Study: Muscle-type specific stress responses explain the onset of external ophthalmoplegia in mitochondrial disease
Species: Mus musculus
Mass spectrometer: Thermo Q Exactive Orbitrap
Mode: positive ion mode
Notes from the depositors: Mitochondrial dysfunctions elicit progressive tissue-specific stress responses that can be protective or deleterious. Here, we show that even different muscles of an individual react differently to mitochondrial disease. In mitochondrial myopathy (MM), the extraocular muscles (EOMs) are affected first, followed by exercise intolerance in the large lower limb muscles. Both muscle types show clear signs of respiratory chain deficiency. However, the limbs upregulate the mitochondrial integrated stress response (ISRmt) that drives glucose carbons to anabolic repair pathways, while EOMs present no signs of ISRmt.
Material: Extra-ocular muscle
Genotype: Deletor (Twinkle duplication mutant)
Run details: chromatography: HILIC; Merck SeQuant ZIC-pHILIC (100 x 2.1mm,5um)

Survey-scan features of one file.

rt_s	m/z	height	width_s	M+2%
320	339.082	1.6e5	13	-
320	176.092	1.5e5	25	-
320	207.113	1.3e5	15	-
320	180.160	1.0e5	18	-
320	138.091	7.9e4	14	-
322	141.066	8.0e5	17	-
322	136.067	3.1e5	18	-
322	139.042	2.3e5	14	-
322	136.069	1.8e5	11	-
322	268.152	1.0e5	9	-
323	276.269	9.4e5	32	-
323	137.059	8.5e5	33	-
323	173.129	2.6e5	27	-
323	347.150	1.2e5	15	-
323	177.112	9.4e4	28	-
323	199.169	8.5e4	13	-
324	268.092	7.1e5	7	-
324	180.033	4.5e5	20	-
324	242.284	1.4e5	25	-
324	239.128	1.0e5	15	-
324	192.069	8.1e4	20	-
325	228.232	4.3e5	36	-
325	213.052	1.0e5	16	-
325	165.091	9.8e4	25	-
325	186.076	9.3e4	19	-
326	141.066	8.2e5	5	-
326	141.091	1.4e5	36	-
326	136.071	9.0e4	9	-
326	137.068	8.6e4	18	-
327	136.067	2.7e5	18	-
327	123.117	1.9e5	9	-
327	126.066	1.7e5	16	-
329	125.071	9.9e4	19	-
330	96.044	2.5e5	15	-
330	200.165	1.4e5	36	-
330	118.082	1.1e5	11	-
330	201.112	1.0e5	22	-
330	177.088	1.0e5	16	-
330	70.065	8.7e4	20	-
331	141.066	8.6e5	16	-
331	144.982	8.4e5	27	-
331	115.087	2.1e5	13	-
331	138.055	9.9e4	23	-
331	402.225	8.1e4	25	-
332	82.053	1.1e6	8	-
332	381.163	3.4e5	16	-
332	139.018	1.8e5	105	-
332	100.112	8.9e4	25	-
332	118.091	7.8e4	9	-
333	69.045	6.7e5	16	-
333	271.093	2.0e5	15	-
333	216.232	1.2e5	35	-
334	114.061	5.0e5	14	-
334	146.118	4.2e5	33	-
334	182.081	1.5e5	25	-
334	342.239	1.2e5	33	-
336	114.060	2.6e5	12	-
336	196.170	1.5e5	22	-
336	218.149	9.4e4	9	-
336	207.133	8.6e4	20	-
337	249.121	1.0e5	15	-
337	70.065	9.6e4	9	-
338	104.071	1.8e6	11	-
338	114.063	1.0e6	5	9
338	114.033	1.7e5	11	-
338	430.159	1.3e5	16	-
338	220.143	1.2e5	25	-
338	222.134	9.4e4	14	-
338	97.991	8.2e4	36	-
339	114.059	1.8e5	12	-
339	114.098	1.6e5	9	-
340	242.114	7.5e5	22	-
340	152.022	1.8e5	16	-
340	111.092	1.7e5	13	-
341	115.063	1.3e6	18	-
341	136.048	3.3e5	16	-
341	201.052	2.0e5	19	-
343	86.071	4.8e5	16	-
343	228.122	3.2e5	12	-
343	265.139	1.2e5	19	-
343	279.131	1.1e5	12	-
343	326.158	1.0e5	25	-
344	114.070	7.8e5	15	-
344	368.203	2.7e5	13	-
344	352.198	2.1e5	21	-
344	114.073	1.8e5	18	-
344	193.134	1.8e5	82	-
344	114.077	1.2e5	18	-
344	118.091	1.2e5	29	-
344	115.050	1.2e5	15	-
344	472.175	1.1e5	12	-
344	167.076	7.9e4	16	-
345	114.063	9.8e5	9	-
345	218.128	1.2e5	19	-
345	168.066	1.1e5	34	-
345	282.191	8.7e4	35	-
346	255.144	1.3e6	19	-
346	325.154	6.0e5	22	-
346	114.072	2.7e5	12	-
346	366.152	2.0e5	13	-
